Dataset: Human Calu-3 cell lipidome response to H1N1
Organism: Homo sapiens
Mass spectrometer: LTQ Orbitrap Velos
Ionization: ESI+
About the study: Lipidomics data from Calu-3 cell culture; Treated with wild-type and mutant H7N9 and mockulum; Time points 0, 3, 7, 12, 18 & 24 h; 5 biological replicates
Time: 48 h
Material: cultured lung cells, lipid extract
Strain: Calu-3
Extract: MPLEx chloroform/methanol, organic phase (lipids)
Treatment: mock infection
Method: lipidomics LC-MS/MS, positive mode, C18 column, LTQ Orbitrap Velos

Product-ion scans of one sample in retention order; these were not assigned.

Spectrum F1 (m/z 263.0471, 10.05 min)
weak (up to 5%): [141.0578, 149.0891, 177.2266, 192.9919, 219.0397, 221.1175, 227.0928]
medium (5 to 20%): [105.0718, 189.0891, 203.0679, 217.0237, 235.2634, 245.9515]
very strong (over 50%): [245.1249]

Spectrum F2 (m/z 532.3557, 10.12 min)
weak (up to 5%): [487.2956]
medium (5 to 20%): [319.1089]
strong (20 to 50%): [431.2338]
very strong (over 50%): [375.1714]

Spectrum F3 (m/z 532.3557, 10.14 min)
medium (5 to 20%): [515.4496]
strong (20 to 50%): [431.2569]
very strong (over 50%): [487.3200]

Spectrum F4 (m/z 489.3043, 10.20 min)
weak (up to 5%): [432.2378]
medium (5 to 20%): [319.1090, 375.1713, 433.2408]
strong (20 to 50%): [320.1125, 321.1153]
very strong (over 50%): [376.1755, 377.1780]

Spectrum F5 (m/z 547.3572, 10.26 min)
medium (5 to 20%): [371.3083, 399.3088, 405.4565, 449.2383, 488.2462, 491.3617, 505.5104, 516.8659]
strong (20 to 50%): [341.1043, 515.3360, 530.3185, 538.5102]
very strong (over 50%): [487.3417, 529.2872]

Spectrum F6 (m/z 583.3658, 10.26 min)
weak (up to 5%): [104.1178, 109.9765, 262.9405, 372.2936, 379.8802, 403.8168, 433.8012, 452.6904, 536.1661]
strong (20 to 50%): [97.0760, 525.2471, 561.2655]
very strong (over 50%): [543.2540]

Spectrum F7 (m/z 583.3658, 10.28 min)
medium (5 to 20%): [383.1680, 435.1317, 498.2462, 509.2929, 519.0381, 523.0214, 538.5866, 548.1453, 566.3943, 567.6956, 571.4425]
strong (20 to 50%): [565.2906, 575.1134]
very strong (over 50%): [525.2828]

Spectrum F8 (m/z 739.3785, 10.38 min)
medium (5 to 20%): [631.1121, 664.8071, 694.6377, 727.0651]
strong (20 to 50%): [253.0063, 531.4164, 679.4098, 681.3807, 695.3196, 704.3510, 721.2603, 722.1077]
very strong (over 50%): [545.3992, 641.4933]

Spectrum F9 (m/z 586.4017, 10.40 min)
weak (up to 5%): [528.3004, 531.2085, 544.3344, 545.3602, 549.7390, 550.3672]
medium (5 to 20%): [431.3050, 527.3219, 530.2747, 568.4255]
strong (20 to 50%): [487.3520, 525.2070, 569.4786]
very strong (over 50%): [526.2515]

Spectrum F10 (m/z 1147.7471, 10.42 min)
strong (20 to 50%): [771.3679, 919.5637, 1017.5405, 1035.2800, 1049.4038, 1059.4053, 1060.4113, 1085.8219, 1108.7677, 1137.2174, 1140.2799]
very strong (over 50%): [993.2891, 1062.5663, 1099.0814]

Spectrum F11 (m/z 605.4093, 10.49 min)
weak (up to 5%): [320.3776, 520.1066, 545.3458, 550.2393, 564.2407]
medium (5 to 20%): [247.2508, 267.2663, 509.4284, 531.5612, 546.3840, 549.2974, 562.4229, 587.4001]
very strong (over 50%): [547.3658]

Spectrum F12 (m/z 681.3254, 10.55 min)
weak (up to 5%): [509.4083, 621.3997, 624.4343, 637.2409, 645.3924]
medium (5 to 20%): [663.3496, 664.2757]
very strong (over 50%): [194.9681]

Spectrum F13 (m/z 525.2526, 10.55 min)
weak (up to 5%): [147.1165, 227.0467, 239.0461]
medium (5 to 20%): [413.0547]
strong (20 to 50%): [337.0231, 469.1169]
very strong (over 50%): [525.2504]

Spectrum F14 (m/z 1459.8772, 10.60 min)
medium (5 to 20%): [533.1929]
strong (20 to 50%): [450.1475, 668.3708, 949.7986, 1039.4546, 1400.3685, 1415.7603, 1428.6141, 1449.3071, 1453.9305]
very strong (over 50%): [1374.6583, 1407.2518, 1441.5925, 1444.4692]

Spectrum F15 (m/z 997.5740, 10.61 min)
weak (up to 5%): [448.6916, 636.1439, 636.8297]
medium (5 to 20%): [110.0873, 116.8726, 272.0559, 319.3412, 375.1630, 531.2550, 861.2708, 877.9639]
strong (20 to 50%): [509.2783, 511.2837]
very strong (over 50%): [510.2815]

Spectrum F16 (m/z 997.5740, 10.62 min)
weak (up to 5%): [953.5189]
very strong (over 50%): [509.2946, 510.3152, 511.3105]

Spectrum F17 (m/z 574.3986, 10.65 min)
weak (up to 5%): [92.0030, 121.0309, 312.7101, 321.3221, 366.3661, 461.4617, 557.2818]
medium (5 to 20%): [120.1557, 200.1717, 466.0397, 487.2949, 558.1705]
strong (20 to 50%): [431.2321]
very strong (over 50%): [375.1716]

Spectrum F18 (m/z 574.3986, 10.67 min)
medium (5 to 20%): [384.4398, 385.3187, 431.3515, 432.2759, 488.4297, 515.3524, 516.4371, 530.3463, 539.4217, 547.3890, 565.6884]
strong (20 to 50%): [556.4659, 557.4363]
very strong (over 50%): [487.3329]

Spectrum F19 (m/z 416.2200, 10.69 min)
medium (5 to 20%): [105.0802, 283.2034, 327.9477, 384.1333]
strong (20 to 50%): [303.0656, 313.1305, 326.2562, 355.3721, 356.1183, 371.1638, 372.0453, 385.6802, 399.3156]
very strong (over 50%): [398.2599]

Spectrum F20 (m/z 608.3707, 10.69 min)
medium (5 to 20%): [259.0349, 506.1614, 551.1896, 567.2142, 593.2499]
strong (20 to 50%): [405.3140, 508.2699, 548.2082, 549.2138, 566.2427, 568.2269, 591.2326]
very strong (over 50%): [122.0812, 550.2206]

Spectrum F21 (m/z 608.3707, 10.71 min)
medium (5 to 20%): [423.3569, 545.5518, 553.7925, 565.3882, 566.2722, 572.2506, 590.4462, 592.3377]
strong (20 to 50%): [549.3453, 550.3829, 551.3013, 552.9117, 591.4584]
very strong (over 50%): [548.2672]

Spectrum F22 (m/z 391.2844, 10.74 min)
weak (up to 5%): [255.0717, 335.3608, 363.3183, 374.1653, 375.1904, 384.1875]
medium (5 to 20%): [166.9921, 373.2706]
strong (20 to 50%): [113.1111, 261.1044]
very strong (over 50%): [148.9541, 279.0827]

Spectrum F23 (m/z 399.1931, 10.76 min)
medium (5 to 20%): [199.0443, 255.2360]
very strong (over 50%): [299.1495, 343.1326]

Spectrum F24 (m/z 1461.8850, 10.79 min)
medium (5 to 20%): [587.1669, 864.3317, 886.9421, 1402.4659]
strong (20 to 50%): [444.1556, 461.2455, 918.2701, 976.0355, 1200.4674, 1377.0558, 1404.3058, 1407.7107, 1408.3931]
very strong (over 50%): [1419.0516]

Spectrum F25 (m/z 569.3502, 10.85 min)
weak (up to 5%): [93.9308, 243.8548, 419.1109, 502.3538, 524.2358]
medium (5 to 20%): [182.8878, 457.1627, 475.1713, 510.2825, 513.2238, 531.2332, 554.1603]
strong (20 to 50%): [405.3155]
very strong (over 50%): [511.2845]

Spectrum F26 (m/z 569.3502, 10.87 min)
weak (up to 5%): [434.3671, 482.3768, 495.2051, 525.3002, 528.4399, 533.4416]
medium (5 to 20%): [457.3275, 509.2632, 551.4990, 552.3353, 560.6603]
strong (20 to 50%): [510.3608, 513.3842]
very strong (over 50%): [511.3078]

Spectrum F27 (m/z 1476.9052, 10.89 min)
strong (20 to 50%): [459.2114, 747.1816, 899.5378, 907.2728, 1300.1276, 1407.3005, 1417.9006, 1424.3279, 1455.5913]
very strong (over 50%): [660.3187, 991.3711, 1442.2874, 1453.6691, 1460.3975]

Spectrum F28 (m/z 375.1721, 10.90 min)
strong (20 to 50%): [263.0466]
very strong (over 50%): [319.1091, 375.1716]

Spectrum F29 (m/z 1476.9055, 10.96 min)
strong (20 to 50%): [771.7235, 1192.5725, 1213.3267, 1412.6095, 1426.1558, 1433.0131, 1440.6616, 1472.0909]
very strong (over 50%): [990.6082, 1389.8340, 1418.7401, 1427.4938, 1458.9061, 1476.9131]

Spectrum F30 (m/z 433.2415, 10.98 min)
weak (up to 5%): [212.9468, 322.9158, 376.1744]
medium (5 to 20%): [320.9188, 377.1777]
strong (20 to 50%): [208.9528, 210.9498]
very strong (over 50%): [98.9842]

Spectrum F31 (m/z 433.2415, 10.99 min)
medium (5 to 20%): [320.9874, 322.8946]
strong (20 to 50%): [376.1901]
very strong (over 50%): [377.1989]

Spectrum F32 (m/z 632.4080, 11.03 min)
weak (up to 5%): [349.2482, 527.3712, 571.2759]
medium (5 to 20%): [532.4232, 558.4687, 569.2164, 570.2502, 589.3195, 594.8370, 597.4573, 617.3175]
strong (20 to 50%): [547.3690, 614.4194]
very strong (over 50%): [572.2424]

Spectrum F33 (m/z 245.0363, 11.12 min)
medium (5 to 20%): [163.1839]
strong (20 to 50%): [171.1671, 173.0917, 224.8723, 227.1157]
very strong (over 50%): [182.1149, 217.2199]

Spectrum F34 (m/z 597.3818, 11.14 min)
medium (5 to 20%): [417.1780, 595.1277]
strong (20 to 50%): [388.2487, 403.0449, 425.9974, 523.4409, 526.4402, 536.8916, 542.5095, 565.4028, 566.3593, 579.1689]
very strong (over 50%): [394.4590, 567.2539]

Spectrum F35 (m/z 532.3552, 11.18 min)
weak (up to 5%): [319.1098, 320.1118, 487.2997]
medium (5 to 20%): [339.2894]
strong (20 to 50%): [195.0026, 431.2338, 488.3003]
very strong (over 50%): [375.1710, 376.1752, 432.2373]

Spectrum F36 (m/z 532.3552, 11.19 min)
weak (up to 5%): [431.2773]
medium (5 to 20%): [194.9782, 432.2222, 487.4248]
very strong (over 50%): [488.2553]

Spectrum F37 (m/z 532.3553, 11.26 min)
medium (5 to 20%): [319.1086, 487.2970]
very strong (over 50%): [375.1718, 431.2341]

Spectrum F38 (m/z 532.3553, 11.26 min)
weak (up to 5%): [487.9479]
strong (20 to 50%): [431.2370]
very strong (over 50%): [487.3079]

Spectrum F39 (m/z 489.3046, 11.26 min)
weak (up to 5%): [319.1098, 431.2208, 432.2374]
medium (5 to 20%): [320.1126, 321.1152, 375.1694, 433.2409]
very strong (over 50%): [376.1749, 377.1776]

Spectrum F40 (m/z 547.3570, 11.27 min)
medium (5 to 20%): [90.0971, 112.0449, 237.8766, 255.1290, 328.9267, 479.2906, 486.1108, 504.3144, 530.6964, 536.3707]
strong (20 to 50%): [376.1605, 431.2410, 529.1907]
very strong (over 50%): [375.1649]

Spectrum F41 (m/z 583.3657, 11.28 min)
weak (up to 5%): [179.7882, 184.0680, 530.1984]
medium (5 to 20%): [135.0772, 355.2352, 375.1543, 424.7934, 428.3248, 489.0679, 545.3439]
strong (20 to 50%): [97.0760, 525.2448, 561.2642]
very strong (over 50%): [543.2549]

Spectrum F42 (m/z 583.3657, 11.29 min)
weak (up to 5%): [341.4181, 425.3595, 515.0178, 563.3903, 571.4404]
medium (5 to 20%): [437.2413, 523.3671, 527.1031, 539.2177, 543.2905, 564.6285, 574.7982]
strong (20 to 50%): [565.3671]
very strong (over 50%): [525.2640]

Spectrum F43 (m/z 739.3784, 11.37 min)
medium (5 to 20%): [253.0728, 393.3718, 525.3976, 531.3790, 567.5983, 725.2810]
strong (20 to 50%): [262.1999, 666.4385, 695.1107, 715.4823, 722.4020]
very strong (over 50%): [545.4158, 641.5168, 721.3506]

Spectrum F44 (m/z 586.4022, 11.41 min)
weak (up to 5%): [431.3613, 530.2744, 531.1980, 544.4147, 547.2909, 550.3354]
medium (5 to 20%): [527.3212, 545.2665, 548.2890, 568.2431]
strong (20 to 50%): [487.3849, 525.3037]
very strong (over 50%): [526.2922, 569.3413]

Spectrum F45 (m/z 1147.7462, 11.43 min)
medium (5 to 20%): [661.6085, 736.5458, 1035.6368, 1057.6869, 1077.6954, 1087.5851, 1089.7465, 1104.3989, 1107.7478, 1126.8219, 1129.6133, 1132.2151, 1136.2236]
very strong (over 50%): [1147.7487]

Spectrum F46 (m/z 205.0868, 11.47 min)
strong (20 to 50%): [106.9055, 132.0734, 159.1159, 163.0048, 178.9615, 187.1123, 187.1480, 203.0843]
very strong (over 50%): [121.1011, 135.1163, 138.9921, 149.1326, 162.9287, 187.9238]

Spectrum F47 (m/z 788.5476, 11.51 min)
weak (up to 5%): [602.6149, 635.5559, 648.9713, 663.7422, 729.1884, 744.2734]
medium (5 to 20%): [504.6525, 667.3326, 728.2616, 770.3845, 771.1879, 772.0931]
strong (20 to 50%): [690.5854]
very strong (over 50%): [603.5570]

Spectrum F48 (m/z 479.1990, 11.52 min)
weak (up to 5%): [147.1167, 149.0361, 163.0517, 241.0615, 245.0935, 391.1093]
medium (5 to 20%): [117.0102, 179.0464, 189.0310, 193.0619, 423.1303]
strong (20 to 50%): [447.1703]
very strong (over 50%): [181.0260, 369.1822]

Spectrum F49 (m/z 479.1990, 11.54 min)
strong (20 to 50%): [406.3433, 424.1730, 447.1625, 449.4057]
very strong (over 50%): [369.3322, 373.2153, 383.1990, 423.2318]

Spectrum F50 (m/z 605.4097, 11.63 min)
weak (up to 5%): [530.3869, 548.3172]
medium (5 to 20%): [247.2658, 267.2795, 321.3504, 526.4034, 531.7109, 545.1264, 546.4128, 549.2592, 570.2882, 587.4577]
strong (20 to 50%): [265.2404]
very strong (over 50%): [547.4550]

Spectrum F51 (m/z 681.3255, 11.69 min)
weak (up to 5%): [409.3662, 547.1869, 554.4995, 578.6379, 604.1932, 618.1115, 623.3342, 625.2216, 637.1439, 640.1523]
medium (5 to 20%): [621.3376, 664.3120]
strong (20 to 50%): [663.4324]
very strong (over 50%): [195.0410]

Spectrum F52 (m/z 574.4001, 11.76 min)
weak (up to 5%): [383.3740, 475.0800, 539.4659]
medium (5 to 20%): [431.3528, 488.3067, 498.4509, 501.1101, 514.3055, 516.4451, 538.5103, 542.3916]
strong (20 to 50%): [556.3938]
very strong (over 50%): [487.3443, 557.4700]

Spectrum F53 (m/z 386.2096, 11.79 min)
weak (up to 5%): [192.1595, 236.1873, 270.1809, 297.2669, 322.8728, 341.3927, 342.2535, 350.3097, 354.3537, 376.9644]
medium (5 to 20%): [377.8736]
strong (20 to 50%): [368.6571]
very strong (over 50%): [313.1261, 369.3134]

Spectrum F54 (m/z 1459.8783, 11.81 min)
strong (20 to 50%): [532.6404, 999.6343, 1073.4602, 1259.6377, 1291.6359, 1358.5919, 1372.9929, 1377.9199, 1401.7484, 1439.5450, 1441.8639]
very strong (over 50%): [1415.7842, 1435.0957, 1444.8218]

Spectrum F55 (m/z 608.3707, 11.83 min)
medium (5 to 20%): [405.2926, 528.3017, 552.1792, 564.2796, 600.1456]
strong (20 to 50%): [549.3157, 551.2844, 572.2898, 590.4850, 593.4327]
very strong (over 50%): [548.3447, 550.2098, 553.2200, 591.4152]

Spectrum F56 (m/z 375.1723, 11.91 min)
strong (20 to 50%): [263.0468]
very strong (over 50%): [319.1094, 375.1720]

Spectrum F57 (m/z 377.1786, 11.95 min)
weak (up to 5%): [263.0468, 319.1082]
medium (5 to 20%): [264.0502, 265.0525]
strong (20 to 50%): [320.1127]
very strong (over 50%): [321.1153, 377.1780]

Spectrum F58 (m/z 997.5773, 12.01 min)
weak (up to 5%): [866.8740, 885.4395, 888.7687, 939.6748, 940.7230, 941.7533, 966.8812, 970.4476]
medium (5 to 20%): [936.6473, 979.5558]
strong (20 to 50%): [509.2323]
very strong (over 50%): [510.3378, 511.3451]

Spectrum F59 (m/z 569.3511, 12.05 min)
weak (up to 5%): [233.8100, 377.1653, 475.1683, 532.2491]
medium (5 to 20%): [375.1643, 376.1569, 405.3131, 431.2212, 432.2245, 510.2818, 513.2252, 531.2344, 554.1557]
very strong (over 50%): [511.2840]

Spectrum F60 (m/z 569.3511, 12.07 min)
weak (up to 5%): [405.3316, 439.3200, 453.1806, 525.2015]
medium (5 to 20%): [327.3621, 482.3683, 528.3146, 550.8215, 551.4674, 552.3210]
strong (20 to 50%): [510.2180]
very strong (over 50%): [511.3985, 513.2587, 560.5571]
